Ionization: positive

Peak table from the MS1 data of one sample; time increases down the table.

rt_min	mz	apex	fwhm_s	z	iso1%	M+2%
15.89	527.531	7.1e0	2	-	-	-
15.89	147.934	7.1e0	8	-	-	-
15.90	576.553	3.5e1	5	-	-	-
15.90	630.589	2.7e1	5	-	-	-
15.90	593.594	2.6e1	9	-	-	-
15.90	115.969	2.1e1	5	-	-	-
15.90	112.089	1.1e1	4	-	-	-
15.90	619.456	9.1e0	4	-	-	-
15.91	606.609	3.3e1	5	-	-	-
15.91	648.643	3.3e1	4	-	-	-
15.91	223.994	2.9e1	4	-	-	-
15.91	649.661	1.6e1	6	-	-	-
15.91	137.968	1.1e1	6	-	-	-
15.92	245.882	2.7e1	9	-	-	-
15.92	406.328	2.2e1	6	-	-	-
15.92	546.502	1.8e1	6	-	-	-
15.92	607.581	1.4e1	6	-	-	-
15.92	541.545	1.2e1	3	-	-	-
15.92	112.116	7.1e0	4	-	-	-
15.93	582.598	2.7e1	3	-	-	-
15.93	635.635	1.6e1	8	-	-	-
15.93	665.684	1.3e1	5	-	-	-
15.93	504.437	7.4e0	5	-	-	-
15.94	690.671	1.9e1	3	-	-	-
15.94	452.395	8.1e0	3	-	-	-
15.95	622.636	3.1e1	3	-	-	-
15.95	574.536	2.6e1	13	-	-	-
15.95	512.513	2.5e1	3	-	-	-
15.95	591.572	2.4e1	4	-	-	-
15.95	638.652	2.3e1	3	-	-	-
15.95	616.587	2.2e1	7	-	-	-
15.95	472.483	7.1e0	6	-	-	-
15.96	102.129	2.2e1	5	-	-	-
15.96	614.568	2.1e1	3	-	-	-
15.96	619.611	2.1e1	4	-	-	-
15.96	651.649	1.3e1	3	-	-	-
15.96	689.657	8.1e0	4	-	-	-
15.96	157.081	7.1e0	4	-	-	-
15.97	605.570	2.7e1	4	-	-	-
15.97	145.961	2.4e1	6	-	-	-
15.97	553.552	2.4e1	5	-	-	-
15.97	508.497	1.8e1	8	-	-	-
15.97	704.710	1.3e1	6	-	-	-
15.98	186.984	3.3e1	16	-	-	-
15.98	538.531	2.8e1	6	-	-	-
15.98	565.558	2.7e1	9	-	-	-
15.98	512.524	1.9e1	4	-	-	-
15.98	136.019	1.6e1	4	-	-	-
15.98	672.671	1.5e1	3	-	-	-
15.98	586.531	1.4e1	3	-	-	-
15.98	519.452	1.2e1	3	-	-	-
15.98	354.381	9.1e0	6	-	-	-
15.99	636.644	3.5e1	8	-	-	-
15.99	676.671	2.7e1	5	-	-	-
15.99	637.659	1.5e1	3	-	-	-
15.99	527.542	1.4e1	3	-	-	-
15.99	487.363	1.4e1	4	-	-	-
15.99	584.616	1.3e1	5	-	-	-
15.99	395.230	1.0e1	7	-	-	-
15.99	597.507	8.1e0	7	-	-	-
16.00	548.518	2.3e1	3	-	-	-
16.00	182.190	2.2e1	9	-	-	-
16.00	664.660	2.1e1	7	-	-	-
16.00	555.584	1.6e1	4	-	-	-
16.00	241.890	1.5e1	4	-	-	-
16.00	165.995	1.3e1	5	-	-	-
16.00	541.548	1.2e1	4	-	-	-
16.00	654.608	1.2e1	4	-	-	-
16.01	928.253	1.2e1	6	-	-	-
16.01	645.602	1.2e1	4	-	-	-
16.02	674.668	2.3e1	4	-	-	-
16.02	688.667	1.9e1	6	-	-	-
16.02	656.606	1.8e1	3	-	-	-
16.02	391.301	1.3e1	5	-	-	-
16.02	679.720	6.1e0	4	-	-	-
16.02	608.618	3.2e1	5	-	-	-
16.02	101.012	1.5e1	6	-	-	-
16.02	702.684	1.2e1	14	-	-	-
16.02	149.027	1.1e1	3	-	-	-
16.03	550.549	3.3e1	4	-	-	-
16.03	113.017	3.3e1	15	-	-	-
16.03	596.603	2.7e1	7	-	-	-
16.03	633.610	2.0e1	5	-	-	-
16.03	528.533	1.8e1	4	-	-	-
16.03	244.886	1.0e1	3	-	-	-
16.04	604.576	3.4e1	5	-	-	-
16.04	624.647	2.6e1	3	-	-	-
16.04	603.585	2.2e1	5	-	-	-
16.04	522.512	2.0e1	8	-	-	-
16.04	229.146	1.2e1	3	-	-	-
16.05	595.622	2.1e1	6	-	-	-
16.05	136.027	1.2e1	4	-	-	-
16.05	114.014	1.1e1	3	-	-	-
16.06	632.621	3.3e1	16	-	-	-
16.06	602.557	2.7e1	4	-	-	-
16.06	621.619	2.2e1	3	-	-	-
16.06	103.958	2.2e1	4	-	-	-
16.06	715.196	1.8e1	9	-	-	-
16.06	101.510	1.3e1	9	-	-	-
16.06	157.084	1.2e1	8	-	-	-
16.06	124.089	8.6e0	5	-	-	-
16.07	646.626	3.0e1	5	-	-	-
16.07	638.657	2.4e1	5	-	-	-
16.07	617.572	2.3e1	4	-	-	-
16.07	339.342	1.9e1	7	-	-	-
16.08	554.570	3.6e1	13	-	-	-
16.08	630.596	2.7e1	17	-	-	-
16.08	553.540	2.2e1	5	-	-	-
16.08	611.525	1.3e1	5	-	-	-
16.09	589.546	2.6e1	2	-	-	-
16.09	678.702	1.3e1	4	-	-	-
16.10	182.966	3.7e1	15	-	-	-
16.10	540.558	2.9e1	5	-	-	-
16.10	149.029	1.2e1	4	-	-	-
16.10	138.977	1.1e1	11	-	-	-
16.11	596.614	3.1e1	8	-	-	-
16.11	602.566	2.7e1	6	-	-	-
16.11	609.627	2.3e1	5	-	-	-
16.11	542.564	2.0e1	3	-	-	-
16.11	141.957	2.0e1	4	-	-	-
16.11	516.460	7.1e0	4	-	-	-
16.12	536.525	2.8e1	7	-	-	-
16.12	560.510	1.9e1	5	-	-	-
16.12	663.658	1.8e1	2	-	-	-
16.12	642.593	1.8e1	15	-	-	-
16.12	631.596	1.7e1	12	-	-	-
16.12	537.514	1.7e1	5	-	-	-
16.12	506.474	1.0e1	2	-	-	-
16.12	114.018	8.1e0	4	-	-	-
16.13	525.503	1.8e1	3	-	-	-
16.13	504.455	9.1e0	4	-	-	-
16.13	259.149	5.1e0	3	-	-	-
16.13	632.606	3.1e1	7	-	-	-
16.13	549.517	1.8e1	3	-	-	-
16.13	110.018	1.2e1	14	-	-	-
16.14	648.633	2.7e1	6	-	-	-
16.14	526.535	2.4e1	8	-	-	-
16.14	927.254	1.7e1	3	-	-	-
16.15	140.997	3.0e1	8	-	-	-
16.15	677.679	2.1e1	4	-	-	-
16.15	718.723	1.0e1	5	-	-	-
16.16	596.626	3.0e1	5	-	-	-
16.16	610.635	2.9e1	10	-	-	-
16.16	635.641	1.9e1	3	-	-	-
16.17	608.615	3.4e1	4	-	-	-
16.17	664.671	2.9e1	5	-	-	-
16.17	678.682	1.9e1	5	-	-	-
16.17	572.532	1.6e1	4	-	-	-
16.17	494.805	1.5e1	7	-	-	-
16.17	490.441	1.1e1	6	-	-	-
16.17	673.634	8.9e0	5	-	-	-
16.18	141.987	2.9e1	6	-	-	-
16.18	646.633	2.7e1	9	-	-	-
16.18	477.423	4.1e0	5	-	-	-
16.18	576.556	3.3e1	9	-	-	-
16.19	524.520	3.7e1	7	-	-	-
16.19	644.621	1.8e1	7	-	-	-
16.19	577.549	1.7e1	6	-	-	-
16.19	570.467	1.4e1	8	-	-	-
16.20	650.655	3.0e1	12	-	-	-
16.20	522.508	2.4e1	3	-	-	-
16.20	633.601	2.0e1	5	-	-	-
16.20	645.607	1.3e1	4	-	-	-
16.20	105.957	1.2e1	10	-	-	-
16.21	578.573	3.4e1	4	-	-	-
16.21	111.522	3.4e1	12	-	-	-
16.21	565.550	2.6e1	5	-	-	-
16.21	579.575	2.4e1	6	-	-	-
16.22	608.602	3.6e1	2	-	-	-
16.22	413.269	2.3e1	4	-	-	-
16.22	593.583	2.2e1	7	-	-	-
16.22	662.662	2.2e1	4	-	-	-
16.22	624.628	2.2e1	6	-	-	-
16.22	598.511	1.2e1	2	-	-	-
16.22	533.480	9.6e0	8	-	-	-
16.23	602.574	2.8e1	8	-	-	-
16.23	540.549	2.7e1	7	-	-	-
16.23	575.535	2.1e1	4	-	-	-
16.23	686.649	1.7e1	4	-	-	-
16.23	542.557	1.1e1	4	-	-	-
16.23	556.599	1.1e1	3	-	-	-
16.24	538.545	3.3e1	5	-	-	-
16.24	577.540	2.6e1	4	-	-	-
16.24	648.633	2.5e1	4	-	-	-
16.24	496.480	2.2e1	4	-	-	-
16.24	138.977	9.1e0	5	-	-	-
16.25	622.625	3.7e1	4	-	-	-
16.25	633.146	3.3e1	4	-	-	-
16.25	406.337	2.3e1	4	-	-	-
16.25	245.877	1.6e1	3	-	-	-
16.26	567.576	2.2e1	3	-	-	-
16.26	927.261	1.6e1	7	-	-	-
16.26	105.954	1.4e1	3	-	-	-
16.26	533.460	1.1e1	6	-	-	-
16.26	112.085	1.1e1	5	-	-	-
16.26	136.019	1.1e1	4	-	-	-
16.26	732.712	1.0e1	4	-	-	-
16.27	581.584	2.3e1	3	-	-	-
16.27	223.995	2.1e1	6	-	-	-
16.27	217.109	1.9e1	7	-	-	-
16.27	694.717	1.6e1	6	-	-	-
16.27	157.083	1.2e1	7	-	-	-
16.28	273.168	3.3e1	5	-	-	-
16.28	596.629	2.6e1	3	-	-	-
16.28	562.528	2.3e1	4	-	-	-
16.28	526.523	1.8e1	4	-	-	-
16.28	665.693	1.5e1	4	-	-	-
16.28	623.617	1.4e1	9	-	-	-
16.28	688.660	1.4e1	3	-	-	-
16.28	497.495	9.1e0	7	-	-	-
16.28	112.118	4.7e0	4	-	-	-
16.29	578.565	3.7e1	12	-	-	-
16.29	591.563	2.5e1	5	-	-	-
16.29	336.324	2.3e1	4	-	-	-
16.29	508.495	1.4e1	3	-	-	-
16.29	528.545	9.1e0	3	-	-	-
16.29	638.170	5.1e0	2	-	-	-
16.29	638.666	2.5e1	5	-	-	-
16.29	633.611	2.2e1	4	-	-	-
16.29	539.533	1.6e1	7	-	-	-
16.29	112.519	1.5e1	5	-	-	-
16.29	102.088	1.1e1	5	-	-	-
16.29	671.632	1.1e1	4	-	-	-
16.29	393.292	5.1e0	5	-	-	-
16.30	618.607	3.6e1	6	-	-	-
16.30	621.597	2.1e1	4	-	-	-
16.30	663.655	1.4e1	4	-	-	-
16.30	597.615	1.3e1	5	-	-	-
16.30	101.506	8.4e0	7	-	-	-
16.31	590.567	3.4e1	6	-	-	-
16.31	140.998	2.9e1	12	-	-	-
16.31	632.615	2.5e1	4	-	-	-
16.31	145.956	1.6e1	5	-	-	-
16.31	584.621	1.0e1	2	-	-	-
16.32	620.612	3.3e1	10	-	-	-
16.32	648.644	2.8e1	5	-	-	-
16.32	534.505	2.7e1	27	-	-	-
16.32	658.650	1.7e1	4	-	-	-
16.32	514.525	1.1e1	7	-	-	-
16.32	284.291	9.8e0	6	-	-	-
16.32	250.179	9.1e0	4	-	-	-
16.33	650.643	3.2e1	5	-	-	-
16.33	678.687	1.9e1	4	-	-	-
16.33	664.672	1.8e1	9	-	-	-
16.33	453.787	1.4e1	3	-	-	-
16.33	556.569	1.4e1	5	-	-	-
16.33	124.090	8.1e0	3	-	-	-
16.34	576.554	3.3e1	19	1	53	-
16.34	113.017	1.6e1	7	-	-	-
16.34	651.667	1.2e1	4	-	-	-
16.34	561.533	1.1e1	4	-	-	-
16.35	674.668	2.1e1	6	-	-	-
16.35	141.980	3.3e1	8	-	-	-
16.35	567.563	2.1e1	4	-	-	-
16.36	535.508	2.3e1	6	-	-	-
16.37	182.192	2.6e1	23	-	-	-
16.37	589.538	2.4e1	3	-	-	-
16.37	684.613	1.2e1	3	-	-	-
16.37	105.958	1.1e1	7	-	-	-
16.37	575.406	8.1e0	4	-	-	-
16.37	481.465	7.1e0	4	-	-	-
16.38	646.623	3.1e1	6	-	-	-
16.38	526.547	1.7e1	5	-	-	-
16.38	171.152	1.2e1	5	-	-	-
16.38	667.685	1.0e1	4	-	-	-
16.38	140.966	6.2e0	5	-	-	-
16.39	630.594	2.9e1	8	-	-	-
16.39	596.625	2.4e1	5	-	-	-
16.39	217.109	2.0e1	7	-	-	-
16.39	644.596	1.9e1	5	-	-	-
16.39	575.549	1.6e1	3	-	-	-
16.39	512.513	1.6e1	5	-	-	-
16.39	443.333	1.4e1	10	-	-	-
16.40	522.506	2.0e1	3	-	-	-
16.40	215.132	1.8e1	6	-	-	-
16.40	647.642	1.5e1	5	-	-	-
16.40	500.535	1.4e1	2	-	-	-
16.40	100.015	1.3e1	14	-	-	-
16.40	837.577	1.3e1	4	-	-	-
16.40	547.504	1.3e1	4	-	-	-
16.40	602.563	2.6e1	3	-	-	-
16.40	186.982	1.9e1	7	-	-	-
16.40	149.022	1.4e1	6	-	-	-
16.41	102.129	3.3e1	16	-	-	-
16.41	550.532	3.1e1	17	-	-	-
16.41	626.651	1.2e1	3	-	-	-
16.42	139.990	3.5e1	3	-	-	-
16.42	215.127	1.9e1	7	-	-	-
16.42	598.545	1.7e1	4	-	-	-
16.42	561.515	1.5e1	8	-	-	-
16.43	626.196	3.2e1	6	-	-	-
16.43	339.348	1.6e1	5	-	-	-
16.43	124.086	1.1e1	8	-	-	-
16.43	525.524	9.1e0	6	-	-	-
16.43	497.483	7.2e0	3	-	-	-
16.43	226.952	6.1e0	5	-	-	-
16.44	594.599	3.4e1	3	-	-	-
16.45	136.021	1.9e1	6	-	-	-
16.45	614.191	1.8e1	6	-	-	-
16.45	623.616	1.8e1	4	-	-	-
16.45	583.600	1.4e1	4	-	-	-
16.45	613.541	1.4e1	4	-	-	-
16.45	531.372	8.1e0	6	-	-	-
16.46	111.521	2.0e1	12	-	-	-
16.46	639.216	1.8e1	4	-	-	-
16.46	640.208	1.7e1	9	-	-	-
16.46	673.647	1.5e1	5	-	-	-
16.46	687.652	8.1e0	4	-	-	-
16.46	143.963	3.1e1	10	-	-	-
16.46	603.553	2.5e1	3	-	-	-
16.46	112.089	1.6e1	5	-	-	-
16.46	113.015	1.4e1	8	-	-	-
16.46	643.596	1.2e1	7	-	-	-
16.46	675.669	8.7e0	4	-	-	-
16.47	582.601	3.0e1	4	-	-	-
16.47	103.959	2.8e1	38	-	-	-
16.47	581.593	2.3e1	5	-	-	-
16.47	569.570	1.4e1	4	-	-	-
16.47	498.511	1.3e1	3	-	-	-
16.47	165.994	1.0e1	3	-	-	-
16.47	101.008	4.1e0	4	-	-	-
16.48	552.541	2.8e1	3	-	-	-
16.48	714.659	1.7e1	4	-	-	-
16.48	665.689	1.4e1	3	-	-	-
16.49	580.584	3.7e1	8	-	-	-
16.49	593.588	2.3e1	5	-	-	-
16.49	678.681	1.9e1	2	-	-	-
16.49	728.686	1.1e1	7	-	-	-
16.49	511.495	9.1e0	3	-	-	-
16.49	480.459	8.7e0	4	-	-	-
16.50	562.523	2.5e1	6	-	-	-
16.50	609.604	1.8e1	8	-	-	-
16.51	243.890	2.4e1	6	-	-	-
16.51	141.991	1.8e1	5	-	-	-
16.51	684.641	1.2e1	6	-	-	-
16.51	173.081	9.1e0	7	-	-	-
16.51	680.723	8.1e0	5	-	-	-
16.51	646.622	2.6e1	6	-	-	-
16.51	644.620	2.0e1	4	-	-	-
16.51	577.548	1.9e1	4	-	-	-
16.51	271.193	5.1e0	3	-	-	-
16.52	580.573	3.7e1	5	-	-	-
16.52	554.563	2.6e1	7	-	-	-
16.52	562.541	1.9e1	10	-	-	-
16.52	399.311	1.9e1	3	-	-	-
16.53	590.565	3.0e1	8	-	-	-
16.53	139.990	2.2e1	12	-	-	-
16.53	537.515	1.5e1	6	-	-	-
16.53	535.512	1.3e1	4	-	-	-
16.53	542.568	1.1e1	10	-	-	-
16.54	636.641	3.2e1	9	-	-	-
16.54	648.629	2.3e1	8	-	-	-
16.54	632.606	2.3e1	12	-	-	-
16.54	522.514	1.6e1	3	-	-	-
16.55	604.577	3.2e1	10	-	-	-
16.55	171.154	1.4e1	3	-	-	-
16.55	482.477	1.2e1	4	-	-	-
16.55	627.669	9.1e0	4	-	-	-
16.56	622.638	2.7e1	4	-	-	-
16.56	602.555	2.1e1	4	-	-	-
16.56	589.552	1.4e1	4	-	-	-
16.57	648.642	1.6e1	4	-	-	-
16.57	520.499	1.5e1	11	-	-	-
16.57	136.022	1.2e1	8	-	-	-
16.57	694.714	1.1e1	5	-	-	-
16.57	494.463	1.3e1	4	-	-	-
16.57	124.090	1.2e1	4	-	-	-
16.58	582.591	3.2e1	7	-	-	-
16.58	634.628	2.6e1	3	-	-	-
16.58	651.645	1.4e1	5	-	-	-
16.58	670.616	1.4e1	12	-	-	-
16.58	105.957	1.3e1	8	-	-	-
16.58	598.643	7.1e0	5	-	-	-
16.59	578.569	2.7e1	3	-	-	-
16.59	406.327	1.9e1	9	-	-	-
16.60	718.704	1.0e1	6	-	-	-
16.61	568.568	2.7e1	8	-	-	-
16.61	524.529	2.4e1	6	-	-	-
16.61	217.108	2.0e1	3	-	-	-
16.61	621.597	1.9e1	5	-	-	-
16.61	215.128	1.6e1	4	-	-	-
16.61	553.576	1.5e1	5	-	-	-
16.62	586.521	1.4e1	14	-	-	-
16.62	645.630	1.1e1	5	-	-	-
16.62	505.439	8.1e0	5	-	-	-
16.62	552.558	3.3e1	5	-	-	-
16.62	574.528	2.6e1	5	-	-	-
16.62	646.611	2.4e1	5	-	-	-
16.62	549.537	1.4e1	10	-	-	-
16.62	140.994	1.3e1	4	-	-	-
16.62	531.431	1.2e1	4	-	-	-
16.62	145.958	9.1e0	5	-	-	-
16.63	538.537	2.7e1	23	-	-	-
16.63	604.584	2.6e1	9	-	-	-
16.63	690.676	1.7e1	5	-	-	-
16.63	600.541	1.5e1	5	-	-	-
16.63	265.954	6.1e0	3	-	-	-
16.64	399.304	1.9e1	4	-	-	-
16.65	167.033	3.5e1	2	-	-	-
16.65	577.542	1.9e1	9	-	-	-
